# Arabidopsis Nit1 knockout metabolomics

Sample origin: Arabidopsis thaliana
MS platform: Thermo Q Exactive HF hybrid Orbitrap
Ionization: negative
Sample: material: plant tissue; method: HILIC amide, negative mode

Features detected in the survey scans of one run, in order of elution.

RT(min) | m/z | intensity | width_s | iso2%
7.62 | 297.119 | 3.1e6 | 3 | -
7.62 | 181.071 | 2.9e6 | 4 | -
7.62 | 209.066 | 2.9e6 | 3 | -
7.62 | 85.028 | 1.6e6 | 7 | -
7.62 | 309.113 | 1.5e6 | 6 | -
7.62 | 296.135 | 1.0e6 | 3 | -
7.62 | 95.013 | 8.4e5 | 5 | -
7.62 | 83.013 | 4.9e5 | 3 | -
7.62 | 201.001 | 2.9e5 | 5 | -
7.62 | 178.047 | 2.7e5 | 3 | -
7.63 | 182.990 | 1.4e6 | 5 | -
7.63 | 116.071 | 1.3e6 | 7 | -
7.63 | 326.110 | 1.1e6 | 2 | -
7.63 | 294.120 | 4.7e5 | 2 | -
7.63 | 114.055 | 4.7e5 | 6 | -
7.63 | 177.076 | 4.1e5 | 4 | -
7.63 | 321.081 | 4.1e5 | 2 | -
7.63 | 293.099 | 3.7e5 | 2 | -
7.63 | 109.010 | 3.3e5 | 5 | -
7.63 | 293.124 | 2.9e5 | 6 | -
7.64 | 168.033 | 2.9e6 | 4 | -
7.64 | 160.061 | 1.2e6 | 3 | -
7.64 | 134.017 | 1.2e6 | 1 | -
7.64 | 351.156 | 3.5e5 | 6 | -
7.64 | 87.007 | 4.1e6 | 2 | -
7.64 | 323.135 | 3.4e6 | 5 | -
7.64 | 106.980 | 2.3e6 | 5 | -
7.64 | 122.024 | 2.3e6 | 3 | -
7.64 | 221.049 | 2.0e6 | 4 | -
7.64 | 146.045 | 1.9e6 | 3 | -
7.64 | 195.033 | 1.4e6 | 4 | -
7.64 | 193.035 | 1.2e6 | 4 | -
7.64 | 447.172 | 1.0e6 | 4 | -
7.64 | 174.016 | 8.8e5 | 4 | -
7.64 | 304.068 | 8.2e5 | 4 | -
7.64 | 338.110 | 7.3e5 | 3 | -
7.64 | 144.029 | 6.6e5 | 5 | -
7.64 | 313.130 | 6.1e5 | 3 | -
7.64 | 403.146 | 5.9e5 | 2 | -
7.64 | 120.995 | 5.7e5 | 3 | -
7.64 | 73.028 | 4.4e5 | 6 | -
7.64 | 301.060 | 4.3e5 | 2 | -
7.64 | 209.049 | 3.8e5 | 4 | -
7.64 | 390.054 | 3.3e5 | 5 | -
7.64 | 79.956 | 3.1e5 | 3 | -
7.64 | 132.029 | 3.0e5 | 6 | -
7.64 | 426.163 | 2.7e5 | 4 | -
7.64 | 149.546 | 2.6e5 | 2 | -
7.64 | 144.065 | 2.5e5 | 3 | -
7.65 | 422.026 | 4.1e6 | 5 | 12
7.65 | 172.097 | 1.7e6 | 5 | -
7.65 | 341.073 | 1.0e6 | 2 | -
7.65 | 193.071 | 9.0e5 | 3 | -
7.65 | 361.067 | 5.4e5 | 3 | -
7.65 | 219.051 | 5.0e5 | 2 | -
7.65 | 189.076 | 4.7e5 | 3 | -
7.65 | 320.063 | 3.4e5 | 3 | -
7.65 | 175.662 | 3.4e5 | 3 | -
7.65 | 202.018 | 3.3e5 | 3 | -
7.65 | 216.087 | 3.1e5 | 2 | -
7.65 | 172.230 | 3.0e5 | 3 | -
7.66 | 129.018 | 3.8e6 | 3 | -
7.66 | 238.036 | 3.5e6 | 2 | -
7.66 | 145.013 | 3.0e6 | 3 | -
7.66 | 295.067 | 2.4e6 | 2 | -
7.66 | 351.057 | 1.7e6 | 2 | -
7.66 | 111.008 | 8.9e5 | 2 | -
7.66 | 355.089 | 8.4e5 | 2 | -
7.66 | 142.050 | 7.5e5 | 3 | -
7.66 | 216.051 | 6.7e5 | 2 | -
7.66 | 357.083 | 5.5e5 | 2 | -
7.66 | 194.049 | 5.4e5 | 3 | -
7.66 | 167.020 | 4.9e5 | 5 | -
7.66 | 339.093 | 4.8e5 | 2 | -
7.66 | 159.029 | 3.7e5 | 4 | -
7.66 | 303.035 | 3.5e5 | 2 | -
7.66 | 177.887 | 3.5e5 | 3 | -
7.66 | 204.087 | 3.1e5 | 6 | -
7.66 | 207.033 | 3.1e5 | 4 | -
7.66 | 218.067 | 3.0e5 | 4 | -
7.66 | 174.389 | 3.0e5 | 2 | -
7.66 | 189.059 | 2.9e5 | 4 | -
7.66 | 132.592 | 2.6e5 | 3 | -
7.67 | 309.047 | 4.3e6 | 2 | -
7.67 | 87.007 | 4.0e6 | 5 | -
7.67 | 72.992 | 6.8e5 | 5 | -
7.67 | 91.002 | 1.9e6 | 16 | -
7.68 | 185.021 | 2.4e6 | 3 | -
7.68 | 242.052 | 2.3e6 | 4 | -
7.68 | 215.032 | 1.1e6 | 5 | -
7.68 | 146.965 | 9.3e5 | 2 | -
7.68 | 360.114 | 8.4e5 | 4 | -
7.68 | 165.040 | 4.5e5 | 7 | -
7.68 | 260.003 | 4.2e5 | 4 | -
7.68 | 126.019 | 3.6e5 | 5 | -
7.69 | 191.056 | 3.6e6 | 5 | -
7.69 | 359.120 | 3.2e6 | 2 | -
7.69 | 162.040 | 1.7e6 | 2 | -
7.69 | 177.040 | 1.6e6 | 4 | -
7.69 | 315.094 | 1.6e6 | 3 | -
7.69 | 245.043 | 1.2e6 | 3 | -
7.69 | 234.023 | 1.1e6 | 2 | -
7.69 | 389.130 | 6.8e5 | 3 | -
7.69 | 254.015 | 4.7e5 | 2 | -
7.69 | 233.080 | 4.1e5 | 3 | -
7.69 | 189.996 | 4.0e5 | 3 | -
7.70 | 209.066 | 2.7e6 | 4 | -
7.70 | 302.073 | 2.0e6 | 2 | -
7.70 | 299.099 | 1.6e6 | 3 | -
7.70 | 133.008 | 8.4e5 | 6 | -
7.70 | 467.167 | 7.9e5 | 3 | -
7.70 | 316.088 | 7.5e5 | 2 | -
7.70 | 239.059 | 6.9e5 | 8 | -
7.70 | 253.093 | 5.1e5 | 3 | -
7.70 | 247.040 | 3.5e5 | 2 | -
7.70 | 201.088 | 3.2e5 | 2 | -
7.70 | 510.192 | 2.5e5 | 3 | -
7.70 | 267.055 | 5.9e5 | 8 | -
7.70 | 130.991 | 3.0e5 | 2 | -
7.71 | 382.101 | 7.8e5 | 2 | -
7.71 | 388.110 | 2.8e5 | 3 | -
7.72 | 132.066 | 8.2e5 | 4 | -
7.73 | 309.119 | 9.9e5 | 7 | -
7.73 | 500.142 | 3.2e5 | 3 | -
7.75 | 217.992 | 1.5e6 | 15 | -
7.75 | 105.018 | 1.5e6 | 4 | -
7.75 | 89.023 | 1.5e6 | 4 | -
7.75 | 289.018 | 7.1e5 | 7 | -
7.75 | 260.024 | 7.1e5 | 2 | 3
7.75 | 203.067 | 6.3e5 | 2 | -
7.75 | 154.998 | 5.6e5 | 4 | -
7.75 | 215.019 | 4.3e5 | 3 | -
7.76 | 91.002 | 1.9e6 | 5 | -
7.76 | 175.035 | 2.8e5 | 2 | -
7.76 | 152.995 | 2.5e5 | 2 | -
7.77 | 176.002 | 2.7e5 | 2 | -
7.78 | 130.050 | 3.1e6 | 2 | -
7.78 | 163.060 | 1.2e6 | 8 | -
7.78 | 75.007 | 4.9e5 | 3 | -
7.79 | 103.002 | 6.5e5 | 5 | -
7.79 | 159.040 | 2.8e5 | 3 | -
7.79 | 341.091 | 2.8e5 | 6 | -
7.80 | 161.045 | 4.1e6 | 3 | 1
7.80 | 61.987 | 3.8e6 | 2 | -
7.80 | 119.034 | 3.0e6 | 3 | 1
7.80 | 205.035 | 2.2e6 | 3 | -
7.80 | 88.039 | 1.1e6 | 2 | -
7.80 | 349.089 | 4.5e5 | 2 | -
7.81 | 133.041 | 8.0e5 | 6 | -
7.81 | 416.069 | 7.3e5 | 4 | -
7.81 | 133.008 | 6.6e5 | 2 | -
7.81 | 252.055 | 2.6e5 | 2 | -
7.82 | 335.062 | 5.4e5 | 3 | -
7.84 | 343.125 | 1.3e6 | 3 | -
7.84 | 360.115 | 1.1e6 | 3 | -
7.84 | 297.119 | 8.5e5 | 4 | -
7.84 | 374.094 | 3.9e5 | 3 | -
7.84 | 314.088 | 3.3e5 | 2 | -
7.84 | 398.058 | 3.1e5 | 4 | -
7.85 | 133.049 | 8.1e5 | 2 | -
7.85 | 254.067 | 3.8e5 | 2 | -
7.86 | 159.077 | 4.5e5 | 2 | -
7.86 | 193.035 | 4.2e5 | 3 | -
7.87 | 61.987 | 3.1e6 | 4 | -
7.87 | 175.060 | 2.7e6 | 4 | -
7.87 | 173.008 | 1.3e6 | 2 | -
7.87 | 119.034 | 8.5e5 | 2 | -
7.87 | 146.965 | 6.7e5 | 4 | -
7.87 | 132.984 | 6.2e5 | 7 | -
7.87 | 388.110 | 3.1e5 | 4 | -
7.87 | 115.039 | 2.9e5 | 4 | -
7.87 | 111.008 | 2.8e5 | 2 | -
7.87 | 269.070 | 2.6e5 | 5 | -
7.88 | 174.040 | 2.6e6 | 4 | -
7.88 | 91.002 | 1.9e6 | 7 | -
7.88 | 101.023 | 5.3e5 | 4 | -
7.88 | 353.099 | 4.2e5 | 2 | -
7.88 | 237.091 | 6.4e5 | 3 | -
7.88 | 506.152 | 2.8e5 | 3 | -
7.88 | 523.142 | 2.5e5 | 3 | -
7.89 | 594.169 | 2.5e5 | 3 | -
7.90 | 337.078 | 7.5e5 | 3 | -
7.91 | 281.088 | 5.0e5 | 2 | -
7.91 | 201.051 | 3.8e5 | 2 | -
7.91 | 344.084 | 3.2e5 | 2 | -
7.91 | 155.045 | 2.8e5 | 2 | -
7.91 | 348.058 | 2.8e5 | 6 | -
7.95 | 159.077 | 2.6e6 | 3 | -
7.95 | 144.029 | 7.0e5 | 4 | -
7.95 | 130.050 | 3.0e5 | 2 | -
7.95 | 187.108 | 2.5e5 | 2 | -
7.96 | 179.001 | 2.2e6 | 9 | 5
7.96 | 71.013 | 1.9e6 | 2 | -
7.96 | 252.055 | 8.6e5 | 3 | -
7.97 | 91.058 | 7.8e5 | 3 | -
7.97 | 345.104 | 6.4e5 | 4 | -
7.97 | 359.120 | 4.5e5 | 3 | -
7.97 | 277.054 | 4.5e5 | 8 | -
7.97 | 360.115 | 3.9e5 | 5 | -
7.97 | 329.088 | 2.7e5 | 2 | -
7.98 | 163.060 | 4.1e6 | 3 | -
7.98 | 89.023 | 2.3e6 | 5 | -
7.98 | 174.040 | 2.1e6 | 4 | -
7.98 | 188.056 | 1.5e6 | 4 | -
7.98 | 146.965 | 1.5e6 | 5 | -
7.98 | 193.071 | 1.4e6 | 5 | -
7.98 | 105.018 | 1.2e6 | 3 | -
7.98 | 72.992 | 7.5e5 | 4 | -
7.98 | 158.045 | 6.9e5 | 4 | -
7.98 | 75.007 | 5.2e5 | 5 | -
7.98 | 173.008 | 4.2e5 | 3 | -
7.98 | 154.998 | 4.1e5 | 3 | -
7.98 | 198.038 | 3.9e5 | 2 | -
7.98 | 215.115 | 3.6e5 | 2 | -
7.98 | 374.094 | 3.4e5 | 4 | -
7.98 | 221.066 | 2.8e5 | 3 | -
7.98 | 131.034 | 2.6e5 | 5 | -
7.98 | 287.052 | 2.5e6 | 2 | -
7.98 | 71.013 | 2.1e6 | 4 | -
7.98 | 419.141 | 1.6e6 | 4 | -
7.98 | 417.080 | 1.2e6 | 2 | -
7.98 | 239.059 | 1.0e6 | 3 | -
7.98 | 294.045 | 9.8e5 | 8 | -
7.98 | 111.019 | 7.0e5 | 2 | -
7.98 | 117.018 | 5.9e5 | 4 | -
7.98 | 87.007 | 5.9e5 | 4 | -
7.98 | 237.043 | 4.4e5 | 4 | -
7.98 | 254.015 | 3.2e5 | 4 | -
7.98 | 249.062 | 3.0e5 | 4 | -
7.98 | 148.032 | 2.6e5 | 4 | -
7.99 | 303.072 | 2.0e6 | 2 | -
7.99 | 91.002 | 1.9e6 | 5 | -
7.99 | 366.068 | 4.3e5 | 2 | -
8.00 | 160.061 | 7.3e5 | 2 | -
8.00 | 215.023 | 4.3e5 | 2 | -
8.00 | 159.029 | 2.9e5 | 4 | -
8.01 | 174.051 | 4.8e5 | 2 | -
8.01 | 131.045 | 4.3e5 | 2 | -
8.01 | 91.002 | 1.9e6 | 2 | -
8.04 | 146.081 | 4.4e5 | 1 | -
8.04 | 307.067 | 3.0e5 | 3 | -
8.05 | 88.039 | 1.2e6 | 7 | -
8.05 | 91.002 | 1.8e6 | 5 | -
8.05 | 159.077 | 8.9e5 | 3 | -
8.05 | 146.081 | 6.3e5 | 2 | -
8.05 | 110.984 | 4.6e5 | 1 | -
8.05 | 251.077 | 3.7e5 | 2 | -
8.06 | 346.099 | 3.8e6 | 3 | 3
8.06 | 89.023 | 1.6e6 | 3 | -
8.06 | 493.178 | 1.5e6 | 3 | 6
8.06 | 319.080 | 6.6e5 | 3 | -
8.06 | 341.091 | 4.2e5 | 3 | -
8.07 | 395.096 | 4.2e6 | 2 | 6
8.07 | 302.073 | 2.5e6 | 3 | 23
8.07 | 239.077 | 1.8e6 | 3 | -
8.07 | 101.023 | 1.3e6 | 8 | -
8.07 | 225.004 | 1.3e6 | 7 | -
8.07 | 449.152 | 1.1e6 | 3 | -
8.07 | 183.974 | 1.1e6 | 2 | -
8.07 | 96.959 | 5.3e5 | 2 | -
8.07 | 255.000 | 4.7e5 | 3 | -
8.07 | 494.119 | 4.6e5 | 2 | -
8.07 | 192.023 | 4.1e5 | 3 | -
8.07 | 475.131 | 4.1e5 | 3 | -
8.07 | 348.058 | 3.6e5 | 3 | -
8.07 | 148.032 | 3.6e5 | 7 | -
8.07 | 111.008 | 3.5e5 | 3 | -
8.07 | 275.054 | 3.2e5 | 2 | -
8.07 | 253.039 | 3.1e5 | 2 | -
8.07 | 249.062 | 3.1e5 | 3 | -
8.07 | 216.062 | 3.0e5 | 2 | -
8.07 | 343.982 | 2.8e5 | 2 | -
8.07 | 221.066 | 2.6e5 | 4 | -
8.07 | 171.040 | 2.6e5 | 4 | -
8.07 | 218.067 | 2.6e5 | 3 | -
8.07 | 332.063 | 2.5e5 | 2 | -
8.07 | 535.155 | 2.5e5 | 2 | -
8.08 | 351.070 | 1.2e6 | 2 | -
8.08 | 78.958 | 7.9e5 | 2 | -
8.09 | 310.057 | 8.8e5 | 2 | -
8.09 | 112.985 | 5.9e5 | 2 | -
8.09 | 222.978 | 4.5e5 | 5 | -
8.09 | 266.067 | 2.6e5 | 2 | -
8.12 | 427.118 | 4.4e5 | 3 | -
8.12 | 110.984 | 3.9e6 | 4 | -
8.12 | 119.053 | 2.6e6 | 3 | -
8.12 | 91.002 | 1.8e6 | 4 | -
8.12 | 244.960 | 2.7e5 | 4 | -
8.12 | 233.078 | 2.7e5 | 3 | -
8.12 | 263.068 | 2.6e5 | 3 | -
8.13 | 295.104 | 1.2e6 | 3 | -
8.13 | 78.958 | 1.0e6 | 5 | -
8.13 | 133.007 | 9.6e5 | 5 | -
8.13 | 72.008 | 5.0e5 | 3 | -
8.13 | 285.086 | 4.4e5 | 2 | -
8.13 | 195.962 | 4.0e5 | 6 | -
8.13 | 252.025 | 2.9e5 | 3 | -
8.13 | 375.060 | 2.9e5 | 2 | -
8.13 | 209.010 | 2.7e5 | 4 | -
8.14 | 129.018 | 1.5e6 | 4 | -
8.14 | 133.019 | 1.3e6 | 3 | -
8.14 | 259.091 | 9.8e5 | 3 | -
8.14 | 160.061 | 9.6e5 | 2 | -
8.14 | 184.024 | 9.2e5 | 3 | -
8.14 | 320.054 | 8.6e5 | 2 | -
8.14 | 163.024 | 8.4e5 | 3 | -
8.14 | 72.992 | 8.3e5 | 4 | -
8.14 | 211.070 | 8.3e5 | 2 | -
8.14 | 389.131 | 6.7e5 | 3 | -
8.14 | 204.087 | 6.5e5 | 2 | -
8.14 | 87.007 | 6.0e5 | 6 | -
8.14 | 230.043 | 5.5e5 | 3 | -
8.14 | 375.115 | 5.1e5 | 3 | -
8.14 | 175.061 | 4.9e5 | 3 | -
8.14 | 345.104 | 4.8e5 | 3 | -
8.14 | 193.035 | 4.7e5 | 3 | -
8.14 | 156.029 | 4.3e5 | 3 | -
8.14 | 186.038 | 4.2e5 | 7 | -
8.14 | 167.044 | 4.2e5 | 4 | -
8.14 | 133.004 | 3.6e5 | 3 | -
8.14 | 269.070 | 3.6e5 | 2 | -
8.14 | 85.028 | 3.5e5 | 4 | -
8.14 | 88.987 | 3.2e5 | 4 | -
8.14 | 189.004 | 2.9e5 | 2 | -
8.14 | 209.013 | 2.9e5 | 3 | -
8.14 | 207.014 | 2.7e5 | 2 | -
8.14 | 165.078 | 2.7e5 | 3 | -
8.14 | 132.592 | 2.5e5 | 2 | -
8.15 | 110.984 | 3.7e6 | 3 | -
8.15 | 160.024 | 1.5e6 | 2 | -
8.15 | 133.042 | 1.3e6 | 2 | -
8.15 | 370.099 | 1.2e6 | 2 | -
8.15 | 215.023 | 1.1e6 | 4 | -
8.15 | 321.058 | 5.8e5 | 3 | -
8.15 | 103.002 | 4.7e5 | 5 | -
8.15 | 203.103 | 4.1e5 | 3 | -
8.15 | 203.028 | 3.5e5 | 6 | -
8.15 | 326.073 | 3.1e5 | 2 | -
8.15 | 275.066 | 2.8e5 | 4 | -
8.15 | 265.039 | 2.6e5 | 3 | -
8.16 | 332.084 | 2.7e5 | 3 | -
8.17 | 91.002 | 1.9e6 | 9 | -
8.17 | 205.035 | 6.4e5 | 2 | -
8.17 | 286.057 | 4.7e5 | 2 | -
8.18 | 138.970 | 2.6e6 | 2 | -
8.18 | 101.023 | 2.1e6 | 2 | -
8.18 | 94.980 | 4.3e5 | 2 | -
8.19 | 243.062 | 8.4e5 | 6 | -
8.19 | 265.057 | 3.2e5 | 3 | -
8.21 | 217.992 | 6.4e5 | 6 | -
8.22 | 231.099 | 9.4e5 | 3 | -
8.22 | 146.965 | 7.5e5 | 8 | -
8.23 | 210.007 | 2.3e6 | 2 | -
8.23 | 132.066 | 2.1e6 | 2 | -
8.23 | 160.061 | 1.6e6 | 1 | -
8.23 | 124.006 | 1.1e6 | 2 | -
8.23 | 166.017 | 9.6e5 | 2 | -
8.23 | 312.095 | 1.2e6 | 6 | -
8.23 | 224.077 | 4.8e5 | 5 | -
8.23 | 204.051 | 3.0e5 | 3 | -
8.24 | 291.047 | 2.6e5 | 6 | -
8.25 | 188.056 | 1.2e6 | 5 | -
8.25 | 300.073 | 8.4e5 | 3 | -
8.25 | 271.069 | 7.3e5 | 3 | -
8.25 | 256.083 | 6.4e5 | 3 | -
8.25 | 122.024 | 3.0e5 | 3 | -
8.26 | 74.023 | 9.7e5 | 1 | -
8.26 | 220.046 | 3.2e5 | 2 | -
8.26 | 339.094 | 2.7e5 | 3 | -
8.27 | 255.054 | 2.3e6 | 5 | -
8.27 | 173.092 | 2.2e6 | 2 | -
8.27 | 128.034 | 1.5e6 | 3 | -
8.27 | 146.965 | 1.5e6 | 3 | -
8.27 | 402.089 | 1.0e6 | 2 | -
8.27 | 174.040 | 9.1e5 | 3 | -
8.27 | 173.008 | 3.9e5 | 3 | -
8.27 | 132.592 | 3.0e5 | 3 | -
8.27 | 133.436 | 2.9e5 | 3 | -
8.27 | 154.998 | 2.9e5 | 6 | -
8.27 | 236.089 | 2.7e5 | 2 | -
8.27 | 242.052 | 2.5e5 | 3 | -
8.28 | 74.023 | 2.9e6 | 2 | -
8.28 | 89.023 | 1.8e6 | 3 | -
8.28 | 163.060 | 1.7e6 | 3 | -
8.28 | 71.012 | 1.5e6 | 4 | -
8.28 | 321.083 | 8.8e5 | 8 | -
8.28 | 112.984 | 7.0e5 | 12 | -
8.28 | 337.078 | 6.2e5 | 2 | -
8.28 | 254.015 | 4.6e5 | 4 | -
8.28 | 376.110 | 3.9e5 | 3 | -
8.28 | 374.094 | 3.6e5 | 3 | -
8.28 | 384.079 | 2.5e5 | 3 | -
8.29 | 235.046 | 2.5e6 | 7 | 18
8.29 | 193.035 | 2.0e6 | 3 | -
8.29 | 290.088 | 1.8e6 | 4 | -
8.29 | 131.034 | 1.3e6 | 3 | -
8.29 | 72.992 | 6.1e5 | 4 | -
8.29 | 353.036 | 5.1e5 | 9 | -
8.29 | 248.922 | 3.8e5 | 4 | -
8.30 | 232.931 | 6.5e5 | 7 | -
